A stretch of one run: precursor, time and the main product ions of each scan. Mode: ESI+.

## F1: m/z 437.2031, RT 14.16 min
127.0078/481
183.2102/462
239.1539/472
280.1802/462
285.0283/592
314.8205/592
371.0426/453
383.3185/527
401.7601/500
421.3563/999

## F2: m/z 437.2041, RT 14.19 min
208.1634/539
218.1059/539
300.1705/528
339.3477/786
357.3484/887
358.3580/808
371.1581/977
392.9017/606
435.2492/663
435.3755/999

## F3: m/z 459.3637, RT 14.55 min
119.0505/746
327.2479/999
344.0231/706
383.8295/626
394.2006/746
420.0760/746
453.1785/693
456.3235/959
457.3109/959
457.4568/679

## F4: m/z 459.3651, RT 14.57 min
175.1491/822
226.9559/954
252.8727/999
303.9442/954
322.9560/999
329.2384/822
391.2188/977
393.2054/954
397.2174/866
433.7324/933

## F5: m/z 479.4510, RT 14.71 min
211.1983/403
321.3237/894
391.2351/279
405.3550/279
421.3633/658
423.3677/292
438.1920/292
461.4283/968
462.4322/999
476.8904/360

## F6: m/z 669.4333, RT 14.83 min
217.0902/968
226.9573/692
265.0169/999
337.0380/676
397.3528/707
586.1888/769
612.3511/676
614.2192/661
622.4098/876
655.5262/661

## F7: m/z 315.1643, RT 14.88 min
171.0107/59
230.1452/69
255.9551/68
267.0887/103
268.0923/89
295.0851/195
296.0891/63
297.0907/89
313.0974/999
313.2321/109

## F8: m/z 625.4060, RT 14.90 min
184.8899/922
239.1819/884
267.2636/903
277.7505/884
279.1488/941
282.8654/999
319.1795/864
508.7376/922
558.1308/980
607.2541/922

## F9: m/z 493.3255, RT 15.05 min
227.1326/795
245.1034/816
279.0418/857
287.1490/857
355.2165/999
400.8508/816
421.2266/816
469.0935/958
476.7153/877
491.3001/836

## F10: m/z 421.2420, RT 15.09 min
149.0131/290
174.9959/308
185.9573/308
239.9669/277
263.0208/370
334.1312/290
339.1890/284
339.6510/321
378.8811/382
419.1794/999

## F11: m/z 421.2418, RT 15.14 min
146.9842/788
157.0164/823
231.1759/806
285.1089/823
300.0392/788
321.0308/841
359.2032/788
373.2296/806
419.1850/999
419.3423/806

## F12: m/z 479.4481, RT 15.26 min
166.9678/146
281.2502/143
321.3188/336
322.3296/161
337.1282/251
421.3614/348
423.4062/143
461.4261/999
462.4323/628
477.2703/146

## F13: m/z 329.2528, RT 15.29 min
90.9796/899
107.0836/859
123.0422/899
131.0887/839
171.0067/939
171.1395/799
189.0124/999
194.9968/919
287.2841/899
327.2549/919

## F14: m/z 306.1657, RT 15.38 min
142.9871/293
148.8677/349
149.0247/999
153.8480/460
157.0989/373
178.1648/317
213.2393/325
221.1084/381
283.7900/381
286.3406/317

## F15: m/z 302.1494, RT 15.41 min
105.0187/749
162.9040/687
168.7965/656
199.2245/656
208.8760/671
228.8759/999
228.9391/671
243.1379/890
280.8637/687
300.1673/718

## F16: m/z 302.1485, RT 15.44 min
114.1315/709
134.8478/999
149.0958/709
164.9118/757
186.8786/645
212.2346/693
226.8658/661
249.1862/645
285.2164/725
295.0850/725

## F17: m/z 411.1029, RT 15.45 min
107.9721/830
210.1782/745
221.1200/898
239.9210/830
256.9559/847
330.2502/999
349.4338/949
372.3896/779
383.3343/762
409.1725/881

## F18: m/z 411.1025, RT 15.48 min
214.7767/688
263.7030/783
273.0276/756
319.6740/675
358.7973/688
366.0188/823
371.0393/648
408.1850/729
409.2563/999
409.3157/675

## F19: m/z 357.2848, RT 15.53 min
121.1073/331
177.1649/317
211.1665/324
220.2334/345
275.8468/310
301.1408/999
315.1594/500
315.2274/317
317.2625/324
341.2863/394

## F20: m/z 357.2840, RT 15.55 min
111.0527/200
232.1186/210
242.9119/253
279.2189/258
291.1365/224
301.1395/999
303.1854/287
316.1611/210
333.7650/229
355.2814/214

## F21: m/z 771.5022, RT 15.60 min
184.0788/677
320.2435/643
350.2754/711
364.2844/999
402.1834/762
455.3293/728
507.2615/728
688.9986/745
728.8451/660
750.0711/660

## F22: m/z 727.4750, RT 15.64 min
226.9512/777
301.1360/999
382.1192/680
430.9798/694
441.3170/610
632.0134/680
645.9796/694
698.3755/694
723.4594/680
725.9561/708

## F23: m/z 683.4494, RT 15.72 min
221.1408/582
272.1401/582
289.8978/582
451.1935/569
454.2086/620
459.3599/999
535.4066/696
561.6861/544
598.3066/962
643.0749/544

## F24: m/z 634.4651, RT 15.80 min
158.9600/792
165.0986/672
216.0970/758
311.2817/655
337.2533/775
362.9296/999
377.2179/655
392.0263/775
498.8911/637
517.7643/672

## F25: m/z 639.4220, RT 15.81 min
145.9320/847
158.9681/796
199.1000/745
243.1215/779
285.2036/999
301.1233/864
390.3066/779
458.1371/762
527.7853/847
566.5275/829

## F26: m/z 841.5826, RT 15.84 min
226.9413/74
245.0569/81
305.0772/83
347.0924/121
635.5336/147
636.5280/111
758.9725/89
797.5732/999
798.5800/358
799.5925/217

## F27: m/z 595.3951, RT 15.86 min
155.0685/729
306.8972/478
319.2717/452
331.1742/600
379.8470/478
509.2738/999
524.3036/521
536.4571/478
593.4142/452
593.4953/626

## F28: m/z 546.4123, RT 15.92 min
129.9884/964
133.0836/771
142.0654/964
147.0787/999
163.1102/719
270.1087/788
334.8275/911
345.2577/736
405.2351/719
463.1949/753

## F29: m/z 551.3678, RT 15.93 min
215.0961/680
228.1328/463
259.1205/546
271.1515/463
294.8459/494
369.4038/463
425.2315/474
442.5308/474
465.2399/999
548.3255/566

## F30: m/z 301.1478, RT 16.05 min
110.1149/675
156.0877/610
184.8864/999
191.1364/662
200.1246/726
232.9742/714
260.0409/662
261.0400/688
263.2344/649
299.2093/636

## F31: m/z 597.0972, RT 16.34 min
163.8707/659
184.8924/591
185.1117/704
261.1362/522
317.2087/806
485.3762/659
519.9083/647
536.2264/568
595.0004/602
595.3936/999

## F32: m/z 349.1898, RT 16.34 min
70.9330/961
131.0887/999
140.8956/692
216.0705/922
219.8433/922
266.0219/807
266.2946/730
293.2145/865
293.2418/845
347.1679/730

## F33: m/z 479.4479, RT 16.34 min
125.1085/508
330.3116/232
421.3605/587
422.3539/228
423.3674/272
424.3832/298
461.4254/999
462.4312/473
477.2677/245
477.3284/250

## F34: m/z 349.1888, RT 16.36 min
105.0697/656
142.9942/628
205.1164/614
216.9404/699
261.1847/727
281.8219/628
282.8386/614
308.2202/614
309.2044/999
347.0977/714

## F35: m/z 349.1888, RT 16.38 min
102.8981/957
183.9545/916
196.9081/916
213.1665/811
262.1826/874
304.7184/936
308.7899/916
309.1992/853
339.2371/874
341.7271/999

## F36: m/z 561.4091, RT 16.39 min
141.8943/302
151.1517/283
184.8924/361
357.1400/302
384.9610/283
459.3299/302
519.0964/394
542.7632/342
559.3441/322
559.3922/999

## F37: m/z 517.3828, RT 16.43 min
133.9805/762
385.1257/537
421.2154/999
439.3969/649
453.1748/562
472.9434/549
489.4240/599
497.2663/574
498.3142/749
514.3964/649

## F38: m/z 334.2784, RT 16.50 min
135.1115/433
221.2207/469
249.2995/565
253.2273/517
285.8927/421
319.2936/999
326.9959/506
332.3297/469

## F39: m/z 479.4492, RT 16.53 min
156.0779/153
225.1390/258
309.2066/219
317.2943/261
421.3585/355
422.3674/189
460.3036/161
461.4276/999
462.4286/280
477.3176/458

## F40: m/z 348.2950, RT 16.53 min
111.0296/999
130.0677/930
167.8413/982
193.1173/672
258.7268/878
285.8290/896
309.2025/827
310.1593/758
324.0911/844
333.8448/723

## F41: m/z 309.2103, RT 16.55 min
111.0455/310
149.0209/999
151.1470/310
170.1544/397
221.1504/485
263.2240/321
284.2954/654
306.1667/678
307.1612/940
307.2290/333

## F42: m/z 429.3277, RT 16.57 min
114.0297/360
226.9527/999
253.2974/383
316.1752/487
332.2722/416
360.1069/383
364.1481/360
386.0363/392
427.1963/583
427.2723/551

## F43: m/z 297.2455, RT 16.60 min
135.1186/494
147.9391/567
151.1567/567
166.8526/505
188.0180/577
192.1780/618
221.2239/494
226.9516/999
239.2035/474
295.2001/536

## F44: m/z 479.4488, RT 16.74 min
145.0458/434
199.1233/473
296.8004/395
423.3795/751
425.8512/379
461.4302/558
462.4244/379
476.4114/434
477.3195/999
477.4043/527

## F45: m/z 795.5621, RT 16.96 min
226.9543/841
265.9643/893
270.9753/753
403.3177/876
545.1774/964
599.3685/876
660.7898/999
667.0977/911
685.8884/841
729.7964/788

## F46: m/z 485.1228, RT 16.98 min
132.9802/363
154.8520/333
158.9931/348
209.8756/341
226.1742/386
331.0360/348
457.5364/341
482.2750/999
482.3044/378
483.2964/477

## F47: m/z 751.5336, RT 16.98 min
134.0496/773
158.9630/999
226.9493/830
286.1117/697
355.2811/697
381.4550/848
430.9105/942
455.3126/717
517.3255/717
749.5266/754

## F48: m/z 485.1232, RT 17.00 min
158.9579/643
191.9463/609
199.1545/597
232.1001/999
351.7707/609
410.2342/585
421.0811/643
431.3897/585
482.2961/941
483.2903/861

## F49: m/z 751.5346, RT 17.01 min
158.9729/933
233.0198/766
239.2373/733
288.9431/733
357.1478/799
401.9332/716
427.2287/699
427.7966/999
456.3237/716
573.3978/716

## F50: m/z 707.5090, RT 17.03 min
95.0855/406
145.0504/484
201.1250/375
294.2750/515
294.9309/367
387.2718/546
563.4984/999
564.5227/655
646.4396/375
705.1354/398

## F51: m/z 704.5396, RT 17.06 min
78.8922/490
109.1067/509
184.8953/453
387.2808/777
430.9127/999
563.4978/694
565.5136/703
593.3806/472
685.0913/481
704.5341/481

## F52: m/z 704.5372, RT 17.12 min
352.2187/267
352.3270/277
369.2616/293
375.3145/455
387.2727/424
388.2817/293
498.8908/419
563.5103/999
702.5389/413
704.5268/361

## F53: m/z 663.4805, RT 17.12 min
167.1325/546
173.0872/398
218.1230/406
226.9489/515
249.1452/421
340.1757/398
371.3989/452
374.3026/913
375.3023/999
607.3606/437

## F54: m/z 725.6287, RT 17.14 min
341.7818/106
373.3000/95
374.3004/999
375.2527/99
375.3066/399
444.1812/106
449.2966/97
655.0301/95
685.4390/174
723.4677/137

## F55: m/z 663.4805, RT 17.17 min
81.8972/274
166.0256/234
307.9615/207
374.3047/999
375.2971/324
430.9207/288
556.0258/212
594.8355/284
643.7714/229
658.1623/239

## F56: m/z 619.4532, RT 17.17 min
158.9653/850
314.2135/871
461.8671/956
465.6818/850
483.9785/956
495.3366/829
542.9626/956
585.3497/956
593.6711/999
605.3520/999

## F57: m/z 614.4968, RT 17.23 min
133.0865/948
184.8974/758
265.1618/741
362.9171/810
394.3221/999
413.1365/741
455.2558/810
473.8510/810
577.3442/844
597.4622/982

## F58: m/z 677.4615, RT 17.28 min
158.9630/824
179.2131/754
217.1048/771
273.1788/754
400.2182/859
406.9514/771
438.2625/719
493.3061/859
537.7353/999
599.3396/754

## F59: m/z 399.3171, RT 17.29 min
110.0396/999
123.1194/864
141.0066/826
181.0934/922
210.2098/884
263.1114/961
266.0087/980
299.0160/922
379.3194/845
397.3238/845

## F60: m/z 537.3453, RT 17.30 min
121.0698/329
226.9476/510
263.0856/355
325.3673/349
407.2736/999
440.2598/436
463.2631/624
468.2879/322
534.3839/402
535.3244/375

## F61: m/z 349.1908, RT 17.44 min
129.9879/980
148.1082/795
208.9590/795
216.0702/758
251.3048/906
264.1581/851
265.9370/999
269.1763/777
302.7754/795
303.2639/814

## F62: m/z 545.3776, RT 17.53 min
129.9883/545
215.1328/511
240.9151/511
267.1922/579
344.8805/647
452.1331/522
508.2577/579
511.3180/999
521.9124/783
543.4320/818

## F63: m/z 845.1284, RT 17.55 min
158.9686/693
226.9543/693
310.1730/613
369.2508/613
392.8344/586
432.2497/679
592.9102/613
779.0054/772
779.8889/679
797.5748/999

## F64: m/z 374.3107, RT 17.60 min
149.0252/969
158.9675/969
178.7919/818
205.0076/666
222.0322/666
300.0905/999
309.9796/742
319.2996/938
354.2603/666
372.1609/847

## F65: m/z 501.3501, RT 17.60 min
95.0699/925
157.1035/980
158.9550/740
175.1171/851
188.1048/999
226.9501/740
247.1918/758
303.9506/777
361.2661/740
480.4682/758

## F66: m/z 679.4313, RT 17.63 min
160.9665/494
226.9524/515
321.3377/505
540.8764/484
551.8381/586
586.7423/555
652.8578/484
676.4685/545
676.9831/575
677.4222/999

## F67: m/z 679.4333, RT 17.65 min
226.9484/376
315.6800/275
336.9396/217
375.7201/261
473.1168/304
540.3837/217
541.1010/227
547.3459/232
623.0111/217
677.4430/999

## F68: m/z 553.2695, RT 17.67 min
157.0742/610
250.1997/649
311.0085/688
320.0802/688
401.2427/610
539.4866/610
550.6439/636
551.0355/636
551.3447/999
551.5040/792

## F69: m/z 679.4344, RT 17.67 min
146.1186/946
200.9480/710
217.0875/762
271.9799/605
365.7224/670
377.2418/683
379.2468/605
541.8329/605
677.4394/999
677.4865/907

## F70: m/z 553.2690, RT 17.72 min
141.9512/724
148.1229/825
240.0411/811
256.2449/695
265.9623/840
281.0036/898
345.2310/695
367.8826/710
549.8525/999
551.3451/739

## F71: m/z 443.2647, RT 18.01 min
141.1581/202
181.0187/206
239.9674/206
252.2655/270
305.1669/234
320.1758/206
383.0657/247
401.3655/220
414.1131/261
441.2942/999

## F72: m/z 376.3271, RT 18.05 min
173.0796/771
180.9008/859
199.9950/719
217.1075/928
222.9350/736
238.9093/999
260.8952/719
326.2154/736
345.1647/771
357.7798/824

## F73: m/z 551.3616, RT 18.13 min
62.0492/494
176.9765/556
298.3490/505
308.9718/494
324.8508/535
469.2708/618
518.7337/618
547.5218/535
548.3414/999
549.5020/587

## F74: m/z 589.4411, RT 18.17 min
163.1505/666
173.0825/999
217.1250/777
226.9532/604
360.1779/629
556.3353/678
560.4081/641
561.3745/863
587.3782/863
587.5380/950

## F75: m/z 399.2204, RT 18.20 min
139.1199/560
156.1357/582
163.1530/648
181.1604/560
199.8457/549
255.2327/571
310.1271/549
358.1523/538
397.2865/692
397.3230/999

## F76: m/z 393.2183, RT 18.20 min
115.9631/639
227.8711/999
267.2534/819
293.3643/868
297.3011/622
321.3124/639
328.0402/721
337.2383/737
357.6966/655
385.8086/769

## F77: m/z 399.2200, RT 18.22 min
109.0988/812
145.8835/734
191.1802/858
241.0350/999
246.2916/812
283.2635/812
301.1445/874
319.7304/827
392.3569/843
397.3143/889

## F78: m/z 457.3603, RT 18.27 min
107.0869/134
196.0185/144
218.9180/150
262.0090/144
307.8188/147
415.1348/139
433.8034/144
454.2516/150
455.2861/632
455.3170/999

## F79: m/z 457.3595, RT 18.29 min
203.1229/457
233.1866/271
256.0028/266
273.0173/244
288.2800/255
345.0499/266
357.2452/266
451.3623/255
455.2237/287
455.3046/999

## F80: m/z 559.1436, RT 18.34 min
115.1417/765
123.1152/655
162.9042/765
283.0496/874
299.6880/749
417.2680/952
493.9648/671
555.8926/967
556.3689/687
557.4995/999

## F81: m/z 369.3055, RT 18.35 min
84.0164/999
144.0912/942
225.2203/773
232.9772/792
266.9351/811
304.9619/886
311.0045/830
352.2674/999
356.0842/905
367.2331/867

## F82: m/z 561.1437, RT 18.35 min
133.0720/65
171.1449/71
184.8899/65
230.7588/69
253.7503/66
416.4982/71
462.0087/73
467.7633/73
559.1324/999
559.3826/598

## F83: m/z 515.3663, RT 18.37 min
157.0988/999
171.1525/816
173.0763/732
212.0723/899
264.9387/816
282.9521/899
341.7968/866
348.6900/799
349.1659/749
453.3095/766

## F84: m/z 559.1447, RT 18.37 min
167.0041/789
226.9588/757
255.9328/822
331.1441/773
354.9692/822
378.7188/870
410.2498/999
478.2073/886
557.3914/773
557.4381/967

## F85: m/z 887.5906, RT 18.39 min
107.9639/701
226.9550/999
312.9941/745
404.9862/850
427.3109/731
452.3189/701
587.3646/805
603.4881/850
774.7175/791
885.3879/865

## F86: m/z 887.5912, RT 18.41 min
127.1517/599
217.1050/576
254.2483/588
353.8123/870
421.2360/635
441.3054/999
534.9564/658
871.8323/623
885.8038/835
885.8453/635

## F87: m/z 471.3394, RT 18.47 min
163.2045/75
165.8698/85
270.1124/140
299.2514/72
322.1778/82
406.3498/71
423.7444/80
432.0939/82
469.3359/146
471.3327/999

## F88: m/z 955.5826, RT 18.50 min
226.9563/141
321.3293/139
408.3140/127
461.4276/125
523.3140/115
887.5703/999
888.5712/408
951.6497/127
952.8105/121
953.8101/123

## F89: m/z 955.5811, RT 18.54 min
187.0065/85
419.3742/71
428.0142/73
645.3446/94
887.5655/999
888.5663/683
889.5856/230
909.5471/108
952.8209/73
953.8090/77

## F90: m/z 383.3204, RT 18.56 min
145.0509/559
145.1012/477
161.1309/431
164.2049/495
185.1364/532
188.1190/486
199.1503/541
227.1781/468
354.1079/468
367.3377/999

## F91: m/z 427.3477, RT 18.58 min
158.9579/633
175.1492/704
203.1828/774
310.6817/718
315.2626/718
346.2419/788
359.1669/746
372.3056/732
419.3913/676
425.3633/999

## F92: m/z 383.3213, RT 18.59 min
97.0305/756
105.0718/685
107.0848/756
137.1295/656
179.1758/685
212.7601/713
233.2356/827
267.1206/742
269.1771/999
367.3334/871

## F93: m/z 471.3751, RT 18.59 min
185.0280/644
247.1487/644
254.9916/578
301.1369/631
302.9257/591
311.9424/631
346.1271/631
429.3460/697
469.2855/999
469.3329/960

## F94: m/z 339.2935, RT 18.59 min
125.1353/517
127.1493/578
156.9917/529
184.8845/493
210.9987/457
211.1057/674
211.1664/529
240.1526/662
326.3595/505
337.1414/999

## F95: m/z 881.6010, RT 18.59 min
97.0266/195
148.9236/206
177.1250/198
217.1012/374
317.2654/183
369.2704/326
387.2713/999
388.2766/326
422.3475/217
839.0079/202

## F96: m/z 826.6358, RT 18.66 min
221.1737/602
250.1790/358
266.1742/340
315.1548/199
362.3050/416
408.3096/559
409.3130/307
441.2944/999
442.2941/432
823.5803/372

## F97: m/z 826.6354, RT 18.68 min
221.1730/550
236.1588/229
250.1756/810
266.1705/263
362.3028/305
363.2986/202
408.3084/999
441.2976/548
442.2979/305
823.5623/250

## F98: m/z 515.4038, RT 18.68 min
66.9376/999
94.0230/945
129.0412/926
129.9852/854
173.0819/836
244.1036/836
254.2424/890
461.2635/981
498.3540/836
513.1248/854

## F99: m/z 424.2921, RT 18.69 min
146.9937/842
180.1090/940
191.1470/862
217.1101/999
249.1766/862
271.2080/901
294.7395/862
355.2801/901
385.2534/842
422.3095/999

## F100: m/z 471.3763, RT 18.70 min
221.1729/298
266.1740/478
298.1525/341
363.1524/310
411.2416/316
417.2327/304
462.2514/323
467.2500/347
468.8087/366
469.3022/999

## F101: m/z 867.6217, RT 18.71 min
136.0698/457
136.9521/432
221.1745/500
369.2751/449
387.2715/999
408.3056/694
441.3040/627
462.7736/432
865.6418/449
865.7551/466

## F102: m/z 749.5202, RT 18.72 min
62.9981/598
189.1573/515
203.1681/515
250.1808/762
273.1815/556
301.1984/711
331.1873/639
710.4030/556
746.6938/999
747.0041/577

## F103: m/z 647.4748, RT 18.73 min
166.1947/319
173.0803/999
217.1010/408
307.1270/319
313.1732/312
321.1732/374
325.2092/374
366.1437/394
605.7285/333
638.4943/380

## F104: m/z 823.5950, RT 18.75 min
217.1105/578
261.1401/802
265.1525/618
331.1512/578
348.2701/605
362.2961/578
405.1660/750
417.2046/710
441.2851/999
649.6625/644

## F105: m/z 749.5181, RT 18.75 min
173.0794/854
239.1107/799
277.1799/836
301.1552/908
313.2614/999
371.2457/944
400.2056/818
446.2771/872
554.2715/854
745.6094/872

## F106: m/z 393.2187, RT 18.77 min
158.9675/652
173.0740/536
179.0688/753
256.0789/637
278.1613/637
304.1206/550
373.2960/999
384.2929/710
390.3052/622
391.2214/608

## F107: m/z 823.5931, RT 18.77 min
217.0966/842
221.1712/842
293.0096/999
317.1409/771
352.8794/824
405.3239/859
441.2942/807
443.3090/982
699.7062/789
701.3920/842

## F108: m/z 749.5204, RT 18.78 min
233.1711/697
264.9707/729
329.2522/713
348.2585/713
369.8737/793
411.2981/777
465.2946/697
520.9972/808
745.5140/777
746.5811/999

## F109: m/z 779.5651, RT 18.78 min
192.1306/784
215.1584/707
251.1534/799
329.2485/738
433.3005/707
536.4608/999
560.7326/815
732.3940/984
754.5950/723
777.5659/938

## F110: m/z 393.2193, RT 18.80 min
96.9324/510
172.1159/500
205.0962/510
303.2261/428
325.3530/541
332.1770/469
379.0674/489
384.4104/438
391.2487/999
391.2948/459

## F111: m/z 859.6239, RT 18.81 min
127.0436/82
201.1731/97
315.1584/105
327.1540/93
387.2733/128
441.2979/999
442.2992/370
475.3910/82
518.3209/84
856.7036/92

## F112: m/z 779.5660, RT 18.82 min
141.1277/899
159.1139/733
226.0490/782
363.3212/832
409.2683/966
416.1975/916
442.2908/933
593.4549/899
702.6229/999
765.2096/816

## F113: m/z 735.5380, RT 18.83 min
117.0894/647
162.0724/647
317.2347/675
455.2775/703
462.7545/661
572.7607/900
648.2252/717
724.9620/647
732.7263/999
733.3514/703

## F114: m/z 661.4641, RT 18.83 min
121.9566/609
215.0602/597
267.1309/706
323.1787/621
332.2944/609
355.0605/572
385.2435/658
531.3246/682
657.9246/719
658.4141/999

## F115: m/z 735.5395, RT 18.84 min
200.9708/749
223.1320/866
321.2389/734
429.1739/911
438.2720/925
462.7589/720
533.2001/720
578.4336/734
733.5144/793
733.5583/999

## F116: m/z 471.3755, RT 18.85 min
91.0939/291
111.1137/423
196.9814/285
217.0994/285
284.1464/278
294.2116/285
301.1515/451
468.3018/409
469.2771/319
469.3221/999

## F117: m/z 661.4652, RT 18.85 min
146.1198/644
176.0675/763
186.1048/671
485.2904/671
587.5305/723
597.1797/605
615.4838/671
621.0314/644
659.5121/999
659.8968/671

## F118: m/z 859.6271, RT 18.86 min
58.9137/64
173.1509/75
315.1553/64
387.2715/81
441.2978/999
442.3000/530
443.2602/72
443.3019/75
455.2924/70
555.0942/70

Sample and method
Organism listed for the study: Microbial and fungal isolates from lichen
Mass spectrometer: maXis
Material: agar culture extract
Project: Lichen isolates
